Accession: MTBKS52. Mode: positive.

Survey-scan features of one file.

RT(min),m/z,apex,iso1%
9.07,149.027,8.3e0,-
9.08,102.093,1.9e1,-
9.11,126.961,1.2e1,-
9.11,370.160,1.0e1,-
9.12,790.390,5.6e1,-
9.12,489.248,2.6e1,-
9.12,425.143,4.1e1,-
9.12,795.337,2.4e1,-
9.12,268.129,1.2e1,-
9.12,127.040,1.1e1,-
9.12,119.052,1.0e1,-
9.13,281.107,3.7e1,-
9.13,111.522,1.7e1,-
9.13,149.957,7.1e0,-
9.16,288.287,2.0e1,-
9.16,140.965,1.2e1,-
9.16,213.888,7.1e0,-
9.17,112.959,1.8e1,-
9.17,117.967,7.3e0,-
9.18,115.969,2.1e1,-
9.19,113.019,1.3e1,-
9.19,391.292,1.2e1,-
9.19,100.013,9.1e0,-
9.19,147.972,6.1e0,-
9.20,139.988,3.0e1,-
9.20,111.981,2.4e1,-
9.20,111.517,1.5e1,-
9.21,110.019,3.8e1,-
9.21,169.980,1.9e1,-
9.21,184.983,1.6e1,-
9.21,258.892,1.3e1,-
9.22,143.963,1.6e1,-
9.22,112.522,9.1e0,-
9.23,130.967,5.2e1,-
9.23,387.180,3.1e1,-
9.23,139.984,2.5e1,-
9.23,201.007,2.2e1,-
9.23,143.958,2.0e1,-
9.23,186.964,5.4e1,-
9.23,101.012,7.1e0,-
9.25,102.014,8.1e0,-
9.26,158.001,1.6e1,-
9.26,277.182,1.5e1,-
9.27,128.955,5.5e1,-
9.27,112.519,1.1e1,-
9.28,102.094,1.5e1,-
9.29,432.244,8.1e0,-
9.30,124.963,8.3e0,-
9.33,182.980,2.9e1,-
9.34,154.996,3.2e1,-
9.34,115.965,2.8e1,-
9.35,117.962,1.1e1,-
9.38,186.958,5.3e1,-
9.38,110.017,3.3e1,-
9.39,143.963,2.1e1,-
9.39,112.965,2.1e1,-
9.39,158.005,1.5e1,-
9.39,165.982,9.1e0,-
9.39,199.989,8.1e0,-
9.40,130.969,5.8e1,-
9.40,111.985,2.3e1,-
9.40,303.881,1.6e1,-
9.40,142.971,1.1e1,-
9.40,137.992,9.1e0,-
9.40,153.983,8.5e0,-
9.41,100.009,1.0e1,-
9.41,243.880,7.6e0,-
9.43,112.517,9.3e0,-
9.44,100.014,8.1e0,-
9.44,101.010,7.1e0,-
9.45,145.931,1.5e1,-
9.45,391.291,7.1e0,-
9.46,140.996,1.5e1,-
9.47,182.984,3.1e1,-
9.47,139.990,2.6e1,-
9.48,241.888,2.7e1,-
9.48,159.968,1.6e1,-
9.48,112.520,1.2e1,-
9.49,111.522,2.4e1,-
9.49,149.953,9.1e0,-
9.49,140.959,8.1e0,-
9.51,169.981,1.6e1,-
9.52,137.983,1.1e1,-
9.54,130.968,4.9e1,-
9.54,171.988,1.3e1,-
9.55,100.509,3.4e1,-
9.55,111.518,2.2e1,-
9.56,111.979,2.2e1,-
9.56,159.969,2.1e1,-
9.56,154.993,2.7e1,-
9.57,102.092,1.5e1,-
9.58,201.008,1.8e1,-
9.60,186.959,5.4e1,-
9.62,115.967,2.8e1,-
9.62,142.992,7.1e0,-
9.64,113.015,1.3e1,-
9.64,114.969,1.2e1,-
9.64,126.967,1.1e1,-
9.65,111.524,2.0e1,-
9.65,184.986,1.9e1,-
9.66,101.074,8.8e0,-
9.67,169.982,1.5e1,-
9.67,110.521,7.1e0,-
9.69,156.965,1.3e1,-
9.69,102.094,1.2e1,-
9.69,243.886,9.1e0,-
9.70,130.968,5.1e1,-
9.70,201.008,2.1e1,-
9.70,100.012,9.1e0,-
9.71,186.958,5.0e1,-
9.72,112.518,1.4e1,-
9.72,114.973,1.0e1,-
9.73,165.985,1.2e1,-
9.74,113.018,1.4e1,-
9.74,130.011,1.2e1,-
9.75,199.989,9.1e0,-
9.78,117.967,9.1e0,-
9.78,139.026,7.1e0,-
9.81,169.981,2.1e1,-
9.82,112.961,1.8e1,-
9.82,110.517,7.1e0,-
9.83,126.962,7.1e0,-
9.83,100.010,7.1e0,-
9.83,101.073,9.1e0,-
9.84,115.967,2.5e1,-
9.85,130.969,4.8e1,-
9.85,370.831,7.1e0,-
9.87,100.510,3.6e1,-
9.87,111.987,2.5e1,-
9.87,184.986,2.2e1,-
9.88,153.983,9.5e0,-
9.89,108.956,6.2e0,-
9.90,158.001,1.4e1,-
9.90,303.889,1.1e1,-
9.91,186.961,5.6e1,-
9.92,154.994,3.0e1,-
9.92,147.971,8.1e0,-
9.92,213.887,8.1e0,-
9.93,113.018,1.9e1,-
9.93,201.009,1.6e1,-
9.93,110.521,9.1e0,-
9.94,140.993,1.6e1,-
9.94,100.013,9.1e0,-
9.95,111.985,2.3e1,-
9.95,199.988,8.1e0,-
9.97,241.890,2.5e1,-
9.99,111.520,2.8e1,-
9.99,171.994,1.6e1,-
10.01,117.963,1.2e1,-
10.05,128.953,5.4e1,-
10.06,102.092,1.4e1,-
10.06,258.888,1.2e1,-
10.07,502.292,7.0e0,-
10.08,113.014,1.5e1,-
10.09,126.957,6.3e0,-
10.11,159.971,1.5e1,-
10.11,158.005,1.5e1,-
10.11,169.981,1.4e1,-
10.12,114.972,8.4e0,-
10.14,140.999,1.5e1,-
10.15,153.981,9.1e0,-
10.16,172.000,1.2e1,-
10.16,113.018,1.5e1,-
10.17,154.995,2.2e1,-
10.17,191.174,1.3e1,-
10.18,337.239,3.9e1,-
10.19,111.981,2.3e1,-
10.19,191.181,1.3e1,-
10.19,100.009,8.1e0,-
10.20,140.993,2.1e1,-
10.20,102.092,1.6e1,-
10.20,135.118,1.5e1,-
10.20,101.013,7.2e0,-
10.21,182.986,2.8e1,-
10.21,223.994,7.9e0,-
10.22,117.964,1.0e1,-
10.24,128.957,3.8e1,-
10.24,182.979,2.7e1,-
10.24,143.959,2.3e1,-
10.24,130.013,7.2e0,-
10.24,101.075,6.1e0,-
10.26,346.299,2.8e1,-
10.26,171.994,1.4e1,-
10.27,186.958,4.0e1,-
10.27,154.999,2.3e1,-
10.27,341.266,7.1e0,-
10.27,100.511,3.4e1,-
10.28,337.241,3.6e1,-
10.28,112.517,1.6e1,-
10.28,100.013,1.2e1,-
10.29,404.341,3.1e1,-
10.30,730.301,4.5e1,-
10.30,360.313,3.2e1,-
10.30,126.966,8.1e0,-
10.31,115.964,2.1e1,-
10.31,143.043,7.1e0,-
10.32,700.373,2.0e1,-
10.32,366.651,1.0e1,-
10.32,677.385,2.7e1,-
10.33,498.324,3.7e1,-
